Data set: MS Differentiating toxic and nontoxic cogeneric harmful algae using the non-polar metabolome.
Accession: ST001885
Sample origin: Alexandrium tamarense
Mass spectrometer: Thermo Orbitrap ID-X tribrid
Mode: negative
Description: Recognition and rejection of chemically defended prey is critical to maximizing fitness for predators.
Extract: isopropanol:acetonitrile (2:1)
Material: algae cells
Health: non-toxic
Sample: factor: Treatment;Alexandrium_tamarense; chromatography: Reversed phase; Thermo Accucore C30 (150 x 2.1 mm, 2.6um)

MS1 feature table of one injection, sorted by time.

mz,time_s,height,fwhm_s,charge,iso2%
423.185,57,3.2e5,10,-,-
541.267,57,2.7e5,8,-,-
391.213,57,2.6e5,18,-,-
1571.057,57,2.5e5,6,1,-
339.163,57,2.1e5,6,-,-
740.373,57,1.7e5,12,-,-
755.401,57,1.6e5,10,-,-
475.219,58,4.0e5,8,-,-
729.435,58,2.3e5,8,-,-
563.244,58,1.9e5,6,-,-
510.110,58,1.4e5,4,-,-
570.263,58,1.3e5,6,-,-
340.140,58,1.3e5,6,-,-
523.256,58,1.2e5,8,-,-
445.156,58,1.2e5,4,-,-
371.150,58,1.1e5,7,-,-
707.344,58,5.8e5,23,1,-
269.122,58,5.6e5,6,-,-
400.169,58,2.8e5,6,-,-
323.186,58,2.5e5,12,-,-
801.407,58,2.5e5,10,-,-
719.406,58,2.1e5,7,1,-
417.192,58,2.1e5,10,-,-
543.282,58,1.7e5,9,-,-
301.112,58,1.3e5,4,-,-
469.191,58,1.1e5,7,-,-
725.391,58,1.1e5,9,-,-
327.145,59,5.6e5,10,-,-
572.343,59,5.5e5,6,-,-
419.208,59,3.8e5,15,-,-
739.370,59,3.3e5,18,-,-
685.426,59,2.8e5,8,-,-
724.342,59,2.4e5,18,-,-
501.196,59,2.0e5,10,-,-
1093.763,59,1.8e5,10,-,-
605.237,59,1.7e5,9,-,-
439.180,59,1.5e5,11,-,-
547.187,59,1.4e5,7,-,-
246.960,59,1.0e5,11,-,-
249.153,59,4.4e5,6,-,-
526.340,59,3.3e5,7,1,-
303.160,59,2.6e5,23,-,-
433.208,59,2.1e5,8,-,-
307.192,59,1.8e5,9,-,-
437.164,59,1.5e5,13,-,-
235.134,60,2.4e5,10,-,-
415.176,60,1.8e5,10,-,-
709.396,60,1.5e5,11,-,-
269.130,60,1.3e5,7,-,-
731.432,60,1.0e5,4,-,-
589.334,60,1.0e5,3,-,-
686.321,60,6.2e5,5,1,-
285.117,60,2.6e5,8,-,-
640.331,60,2.0e5,4,-,-
573.347,60,1.6e5,7,-,-
771.323,60,1.5e5,8,-,-
173.926,60,1.5e5,18,-,-
311.187,60,1.4e5,8,-,-
802.410,60,1.1e5,9,-,-
305.176,61,3.1e5,10,-,-
209.118,61,1.2e5,8,-,-
566.188,61,1.1e5,5,-,-
799.391,61,1.1e5,22,-,-
201.802,61,5.7e5,4,-,-
418.974,61,2.5e5,8,-,-
677.369,61,1.8e5,14,1,-
257.820,61,1.5e5,8,-,-
1128.728,61,1.4e5,4,-,-
807.436,61,1.2e5,8,-,-
462.964,62,5.5e5,8,-,-
717.169,62,2.6e5,18,1,-
347.153,62,2.2e5,8,-,-
705.328,62,2.0e5,7,1,-
253.145,62,1.6e5,9,-,-
411.194,62,1.6e5,7,-,-
409.223,62,1.4e5,11,-,-
686.430,62,1.3e5,6,-,-
533.186,62,1.3e5,4,-,-
373.202,63,5.4e5,14,1,-
701.174,63,3.8e5,10,1,-
629.153,63,2.0e5,11,-,-
437.201,63,1.8e5,11,1,-
1009.705,63,1.6e5,5,1,-
156.981,63,1.2e5,17,-,-
291.008,63,1.2e5,14,-,-
353.179,63,1.2e5,11,-,-
182.987,63,1.0e5,7,-,-
374.245,63,4.1e5,8,-,-
341.152,63,2.7e5,8,-,-
620.344,63,1.5e5,9,-,-
267.161,63,1.3e5,8,-,-
655.148,63,1.2e5,3,-,-
270.208,63,1.2e5,6,-,-
192.989,63,1.1e5,22,-,-
375.217,64,5.0e5,11,1,-
257.155,64,3.7e5,7,1,-
159.975,64,3.5e5,22,-,-
301.145,64,1.9e5,7,-,-
180.066,64,1.8e5,5,-,-
1079.747,64,1.8e5,15,-,-
